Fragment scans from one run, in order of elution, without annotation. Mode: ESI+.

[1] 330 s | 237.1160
m/e = 77.0467 79.0524 91.0631 110.0644 111.1273 117.0617 119.0862 120.0868 121.0774 123.0483 123.0807 131.0826 135.0679 139.1336 146.1053 147.0798 150.1347 154.9812 177.0984 177.1306 178.1311 182.1047 183.1050 185.1046 191.1202 191.1480 194.1010 196.1153 206.0970 207.1011 208.1091 209.1266 222.0945 222.1260 222.1346 223.1420
int = 135 104 135 114 104 148 148 316 114 117 147 122 190 161 114 107 107 174 117 148 159 312 125 203 120 145 218 172 146 125 405 130 120 999 504 354

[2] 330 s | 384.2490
m/e = 69.0695 107.0872 109.0669 109.1046 111.0772 112.1137 112.1213 114.0924 115.0929 122.1050 123.0845 135.0901 138.0914 139.0809 169.1302 177.0850 178.1189 188.0960 193.1344 196.1392 200.0954 209.1606 210.1465 210.1582 223.1322 228.1623 269.2173 280.1190 286.1901 302.1140 307.1915 339.2266 366.1877 366.2852 367.2222 367.2763
int = 48 50 50 74 48 60 80 999 61 72 77 59 54 64 52 48 58 64 71 59 48 47 45 61 63 111 56 50 72 60 54 44 67 246 55 80

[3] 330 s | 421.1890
m/e = 100.1136 112.1160 123.1166 133.1015 161.1362 166.1257 179.0698 193.0825 235.1007 241.1614 242.2104 259.1283 276.1748 277.1407 278.1806 279.1937 294.1492 315.1919 333.1720 333.1875 333.2020 359.2072 376.1891 385.1909 403.1778 403.1955 403.2159 403.2281 403.2660 403.2907 403.3094 404.2068 404.2326 404.2498 404.2785 406.4939
int = 196 999 205 233 241 193 233 233 184 200 230 203 191 260 193 184 226 206 415 649 712 207 246 290 435 430 393 232 255 508 271 315 227 295 310 184

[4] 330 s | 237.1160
m/e = 67.0582 81.0783 93.0716 97.0557 105.0699 107.0908 109.0663 109.0721 110.0612 120.0755 121.0760 123.0820 131.0881 135.0870 135.1022 137.0655 144.0979 161.1063 163.0669 182.1018 191.1547 194.1064 195.1065 195.1144 196.1109 196.1212 207.0856 207.1242 208.1027 208.1178 222.1030 222.1229 222.1358 222.1441 223.1353 225.1705
int = 130 182 311 187 311 228 147 141 145 117 143 153 223 143 117 124 124 161 187 141 189 250 277 166 156 122 127 167 127 355 198 999 299 176 710 130

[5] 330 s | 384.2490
m/e = 95.0843 97.0620 100.1128 111.0832 112.1104 112.1167 114.0918 115.0798 121.1003 122.1027 123.0794 126.1304 128.0674 137.1007 139.0765 148.1197 151.0416 153.0938 186.1549 187.1520 196.1747 204.1131 209.1650 214.1246 222.1194 232.1823 271.8568 286.1478 303.1613 308.2679 338.2171 366.2373 366.2762 366.2921 379.2943 384.2467
int = 80 100 113 91 146 201 999 96 109 97 96 75 83 85 65 110 71 67 119 67 199 72 101 73 101 92 92 99 143 72 94 90 256 397 74 593

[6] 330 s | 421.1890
m/e = 107.0885 112.1127 114.0913 119.0897 121.1031 123.0815 126.1030 133.1006 133.1101 152.1144 161.1310 171.1192 173.1290 191.0816 211.1039 221.0720 253.1502 277.1056 304.1987 333.1695 333.1889 333.2167 340.1967 361.2535 363.1803 364.2315 377.1894 385.1943 403.1776 403.2086 403.2632 403.2860 403.3054 404.2010 404.2732 421.1856
int = 96 588 104 157 144 243 97 100 114 101 95 93 94 96 94 126 118 128 109 106 473 274 132 161 130 179 98 180 98 320 124 174 202 98 256 999

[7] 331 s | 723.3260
m/e = 120.0797 133.0611 136.0823 146.0614 180.1378 193.0990 203.0820 204.0856 208.1348 221.0921 226.1476 293.1306 296.1258 321.1248 327.2085 338.1513 353.1492 353.1870 366.1454 367.1504 371.1996 379.1250 410.2089 428.2177 429.2243 498.1926 498.2108 545.2827 563.2858 573.2701 574.2744 591.2836 592.2827 705.3273 706.3261 723.3339
int = 41 365 42 186 38 35 999 65 150 71 61 33 162 93 55 74 103 74 336 58 95 41 188 201 44 54 58 40 51 138 51 194 53 187 95 234

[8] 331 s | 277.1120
m/e = 79.0544 93.0760 105.0648 105.0720 107.0497 109.0678 109.1002 121.1096 122.0585 123.0475 124.0588 127.0451 128.0622 129.0692 135.0814 135.1198 136.0840 137.0947 146.0836 148.0790 149.1091 149.1208 150.0936 150.1036 162.1042 164.1349 173.1065 176.1100 190.1378 195.1207 196.1399 201.0521 231.1088 231.1339 241.1739 260.1813
int = 498 497 549 590 508 761 907 828 490 483 475 598 999 467 475 786 590 555 983 786 737 546 663 450 450 475 477 459 549 606 884 991 549 475 532 941

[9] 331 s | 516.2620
m/e = 516.2830 516.3413 516.3931
int = 999 38 6

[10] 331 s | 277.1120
m/e = 79.0534 81.0701 81.0739 96.0863 97.0272 107.0883 109.0805 111.0473 112.9891 121.0866 123.0810 127.0620 133.0970 145.0719 145.1001 146.0955 147.0816 147.1158 148.1119 151.0807 163.0779 175.1594 177.0915 177.1497 189.1606 195.1145 195.1510 201.0493 201.1521 221.0620 232.1795 232.2063 233.0956 260.1970 260.2083 260.2379
int = 450 455 999 600 393 729 426 493 407 503 872 507 410 386 407 379 750 584 506 629 393 450 393 718 443 400 807 557 380 372 365 650 457 580 449 915

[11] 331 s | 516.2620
m/e = 472.1487 498.3078
int = 999 598

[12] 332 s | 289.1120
m/e = 109.0762 118.0956 119.0562 119.0859 121.0857 123.0841 125.0759 133.1087 136.1132 147.0851 149.0943 149.1075 150.1168 159.1178 160.1116 162.1017 162.1344 173.1301 175.0904 175.1277 186.0861 189.1376 189.1483 190.1282 200.1209 202.1206 207.0679 207.1164 207.1503 208.0998 215.1361 225.1386 230.1221 231.2002 244.2146 272.2428
int = 162 118 146 169 126 191 157 166 149 136 175 568 124 176 116 124 143 155 124 155 120 199 260 201 131 228 131 135 999 122 129 137 230 205 249 174

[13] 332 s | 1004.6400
m/e = 100.1120 129.1077 133.0844 177.1136 177.1214 187.1133 207.1096 353.2152 371.2364 398.7646 412.7244 452.2580 461.7138 500.0873 521.2905 534.8016 555.3513 584.7166 603.2026 609.3250 661.4225 673.2790 697.3832 734.4147 761.4064 873.4428 877.9354 899.5358 917.1893 921.5162 954.4217 987.5067 987.6024 988.5894 988.6186 997.2590
int = 65 59 251 86 54 97 107 53 71 61 56 103 101 142 82 68 91 52 65 53 52 66 88 55 52 90 56 56 77 55 58 79 999 311 77 58

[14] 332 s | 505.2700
m/e = 89.0601 98.0614 107.0581 112.1169 123.0789 133.0842 133.0924 135.0804 144.0774 149.1389 177.0901 177.1115 219.1017 293.1837 293.2120 301.1528 308.1414 321.1929 325.1607 330.1461 354.1337 359.1823 371.1555 406.1357 406.2331 470.2995 475.3661 487.3256 487.3614 488.2098 488.2734 488.3198 488.3408 489.2106 489.2336 505.2698
int = 305 144 154 369 267 299 260 945 180 149 257 159 443 144 157 135 128 214 137 126 354 137 315 130 229 155 140 338 142 999 281 131 151 243 192 795

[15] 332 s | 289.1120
m/e = 93.0697 95.0578 95.0638 109.0408 121.1004 122.0986 123.0904 126.0663 132.0900 134.0991 137.0960 144.0899 147.0986 148.1142 149.1087 157.1006 161.1016 164.1070 165.0977 171.0823 171.1273 172.1139 173.1085 176.1452 177.1447 187.1432 189.1421 203.0842 207.1512 208.1496 213.0834 234.1255 254.1640 271.2241 272.1806 272.2055
int = 122 183 164 172 140 146 133 118 138 245 170 153 362 144 545 207 159 122 196 150 179 127 228 166 376 140 360 118 999 207 120 131 212 153 146 150

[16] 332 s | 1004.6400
m/e = 89.0640 97.0341 133.0879 237.1242 247.1093 394.2565 403.2952 441.2974 480.3083 481.1405 503.3622 505.2401 521.3480 551.6568 557.2095 617.3706 658.1959 682.3266 704.3286 716.3325 746.0006 851.3874 856.4148 874.5829 875.5115 877.9709 894.4231 931.4180 944.5437 945.4313 948.9895 953.6714 968.6019 987.6089 988.5350 988.6487
int = 619 670 531 632 417 379 417 481 544 645 772 455 468 379 873 379 443 417 885 430 733 430 443 569 531 392 518 379 455 860 405 999 417 531 860 392

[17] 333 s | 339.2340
m/e = 95.0611 151.1233 240.1057 303.2436 304.2471 321.2541 322.2586
int = 169 65 31 586 78 999 167

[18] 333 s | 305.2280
m/e = 123.0923 124.0962 205.1704 206.1731 223.1827
int = 662 37 999 78 109

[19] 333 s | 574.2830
m/e = 82.0762 112.1121 113.1176 145.0537 172.1326 205.0773 280.1549 298.1649 316.1759 317.1777 402.1482 428.2224 461.7540 516.2348 521.2930 536.8026 556.3007 556.3329 557.3215
int = 33 463 38 60 163 30 81 93 999 110 38 33 33 37 38 45 38 101 34

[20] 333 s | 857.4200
m/e = 592.2458 592.2714 593.2534 839.4089 840.4118 857.4214
int = 50 31 30 929 489 999

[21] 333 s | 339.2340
m/e = 95.0614 151.1205 303.2438 304.2470 321.2531 322.2563
int = 133 41 555 115 999 139

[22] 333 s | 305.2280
m/e = 123.0922 124.0942 205.1705 206.1756 223.1812
int = 750 33 999 71 148

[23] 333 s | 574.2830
m/e = 111.0441 112.1130 123.0846 127.0414 145.0502 172.1328 172.1414 173.1397 187.0623 207.1024 280.1623 281.1578 293.1367 298.1619 298.1739 302.7360 316.1671 316.1793 317.1798 320.1820 331.1360 359.1998 371.2182 381.0409 410.1115 411.2467 427.2277 448.2236 469.7280 514.2789 530.2260 556.2866 556.3151 556.3602 557.3328 557.3593
int = 58 610 85 45 93 52 65 48 95 57 191 47 50 70 76 63 252 999 268 49 50 56 78 50 68 55 69 50 60 54 46 75 72 55 85 47

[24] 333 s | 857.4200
m/e = 592.2538 839.4084 840.4142 857.4199
int = 99 961 529 999

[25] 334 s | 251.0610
m/e = 69.0337 77.0399 79.0582 81.0310 81.0384 83.0491 99.0459 105.0247 105.0347 106.0372 108.0811 109.0766 111.0457 119.0888 123.0772 123.0876 124.0819 137.0962 138.0936 145.1001 163.1033 167.0652 167.0943 174.1106 180.0857 192.0824 193.0908 193.1205 208.1110 210.1279 216.1863 222.1319 223.0871 234.1526 236.1239 236.1441
int = 107 366 178 143 338 147 86 138 999 191 89 80 225 147 103 105 125 124 96 94 89 86 87 91 124 79 109 185 248 105 82 84 215 82 93 126

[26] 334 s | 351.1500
m/e = 97.0639 109.0663 112.0755 112.1137 121.0712 121.1017 123.0430 123.0830 125.1016 125.1098 137.0958 137.1046 162.0825 163.0876 168.1103 184.1132 193.1625 226.1239 235.1302 237.1105 241.1490 249.1479 264.0161 270.0837 270.1174 290.1795 292.1612 293.1367 293.1693 307.1856 333.2101 333.2501 333.2682 334.2158 334.2473 334.2715
int = 102 129 102 999 96 151 97 222 121 155 178 157 100 173 110 127 110 100 113 136 126 127 93 131 102 93 118 389 106 182 113 733 304 147 250 152

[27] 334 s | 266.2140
m/e = 81.0687 83.0898 91.0621 97.0632 100.1169 107.0839 107.0907 109.0717 109.1017 119.0902 121.0650 123.1145 123.1230 124.1238 126.1060 126.1268 139.0807 143.0884 149.0935 149.1329 150.1367 152.0668 163.0845 166.1618 167.1459 168.0919 184.1144 184.1754 185.1074 185.1170 185.1247 209.1110 211.1176 248.2371 248.2471 249.2510
int = 115 103 77 69 148 119 172 82 100 113 94 340 542 237 102 223 81 82 70 78 86 62 73 189 231 88 999 171 119 138 133 65 76 171 184 105

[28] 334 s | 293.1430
m/e = 81.0695 93.0708 95.0516 95.0877 97.0691 105.0686 107.0832 109.0661 109.0781 121.0639 121.1049 123.0831 133.0970 135.0894 137.0961 137.1063 139.1115 151.1262 159.1181 161.1322 177.1461 183.1408 193.1705 206.1630 211.0632 235.1370 236.1114 236.1346 247.1494 248.1443 248.1734 250.1558 275.2148 275.2604 276.2342 293.1445
int = 675 567 481 347 504 411 638 301 432 329 748 459 467 392 441 502 387 357 351 382 333 999 375 342 275 432 369 370 410 455 310 310 527 513 491 468

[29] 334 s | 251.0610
m/e = 69.0350 77.0378 81.0349 81.0714 83.0507 91.0572 93.0679 95.0558 105.0340 105.0732 109.1071 111.0235 121.1045 123.0799 131.0899 133.1064 135.0765 137.0974 145.1008 146.0919 151.1223 153.1497 155.1439 172.1290 193.0929 193.1176 193.1289 195.0815 209.0993 209.1266 209.1356 210.1308 223.0903 223.1352 235.1332 236.1400
int = 94 188 148 53 84 199 142 89 999 44 44 65 49 128 106 78 46 65 49 75 67 53 46 84 57 51 94 45 55 87 51 71 45 83 50 136

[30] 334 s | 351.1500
m/e = 79.0520 109.0707 109.1012 112.1126 121.1055 123.0783 123.0948 133.0721 133.0994 137.0957 139.0809 147.0869 149.0583 169.0863 179.0752 179.1550 197.1157 208.1034 215.1163 219.0987 247.1394 253.0967 263.1607 289.1862 291.1593 293.1255 293.1373 293.1726 305.1742 307.1811 310.1628 333.1672 333.2531 334.1786 334.2570 351.1466
int = 126 130 105 999 142 147 90 99 121 117 97 173 100 135 117 89 92 111 112 89 94 104 217 122 162 107 420 123 120 145 114 193 898 85 277 162

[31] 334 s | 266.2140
m/e = 67.0236 70.0716 81.0444 81.0707 83.0881 95.0879 105.0342 107.0875 109.1000 119.0875 121.0737 123.0807 123.1174 124.1206 126.1270 126.1392 132.0896 136.1150 138.0979 144.0866 144.0961 161.1123 166.1613 180.1378 184.1059 184.1147 184.1706 185.1099 185.1190 185.1741 211.1171 220.1837 239.1394 248.2348 248.2485 251.1323
int = 149 104 145 87 374 108 82 175 107 108 95 108 999 129 152 87 179 88 90 207 83 170 131 82 424 999 204 82 135 174 87 142 192 394 215 83

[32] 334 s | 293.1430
m/e = 81.0773 93.0710 93.0761 105.0714 107.0876 109.0695 109.0787 121.0676 121.1013 123.0800 133.1003 134.0946 135.0897 137.1008 139.1213 146.0998 150.0971 151.1108 159.1193 161.0971 161.1048 171.1199 175.0815 183.1384 194.1599 211.1402 215.1164 235.1374 250.1501 253.1401 263.1625 275.2173 276.1597 276.2003 276.2358 293.1422
int = 330 368 381 806 538 355 365 649 436 999 446 692 487 335 385 411 330 730 852 347 351 330 340 593 963 359 350 356 335 522 319 614 335 416 375 501

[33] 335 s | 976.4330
m/e = 608.2409 671.2824 755.3052 756.3118 772.3307 773.3336 913.3909 931.4069 932.4070 941.3940 948.4274 958.4103 959.4062 960.4019 976.4208
int = 23 28 40 18 70 23 13 20 17 20 21 375 412 111 999

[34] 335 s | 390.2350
m/e = 97.0779 109.0654 112.1104 114.0950 121.1077 123.0845 130.0498 133.1067 135.0861 150.0935 179.1552 180.1552 180.1629 209.0932 210.0949 212.1299 213.1378 255.1243 281.1480 290.1772 291.1725 292.1649 292.1759 303.1577 308.1972 331.1556 331.2484 333.1721 349.1609 350.1691 372.2558 372.2787 372.3031 373.1677 373.2036 373.2665
int = 78 41 75 34 42 53 384 44 36 63 911 38 65 265 47 480 46 34 42 48 999 43 84 33 53 37 43 71 32 33 43 43 37 61 35 69

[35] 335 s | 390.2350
m/e = 97.0760 112.1132 123.0844 130.0512 162.0934 179.1554 187.1238 209.0947 212.1297 213.1401 291.1711 292.1712 292.1834 303.1583 308.2206 328.2838 331.2452 372.2738 373.1693 373.2168 373.2874
int = 75 90 54 516 34 843 38 220 575 42 999 62 70 39 35 37 41 32 31 40 32

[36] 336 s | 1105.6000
m/e = 163.0611 309.1197 323.1002 339.0934 405.3533 423.3620 424.3669 441.3734 442.3747 581.3880 582.3870 599.3944 600.3982 617.4065 959.5256 960.5328
int = 84 80 34 46 110 999 236 222 42 110 41 226 81 56 131 82

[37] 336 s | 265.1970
m/e = 81.0454 163.1234 165.1388 166.1421 247.2181
int = 221 46 999 71 117

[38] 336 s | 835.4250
m/e = 425.2029 570.2493 570.2697 817.4158 818.4194 835.4248
int = 9 9 10 277 105 999

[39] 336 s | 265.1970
m/e = 81.0451 165.1390 166.1428 247.2175
int = 203 999 65 115

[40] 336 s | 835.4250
m/e = 425.2191 552.2417 817.4152 818.4203 819.4155 835.4254
int = 12 10 265 146 9 999

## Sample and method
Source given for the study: cover crops
Preparation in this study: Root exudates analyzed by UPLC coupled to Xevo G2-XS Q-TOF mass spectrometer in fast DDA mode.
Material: root exudate
Data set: CoverCrop RootExudates LCMS/MS DDA
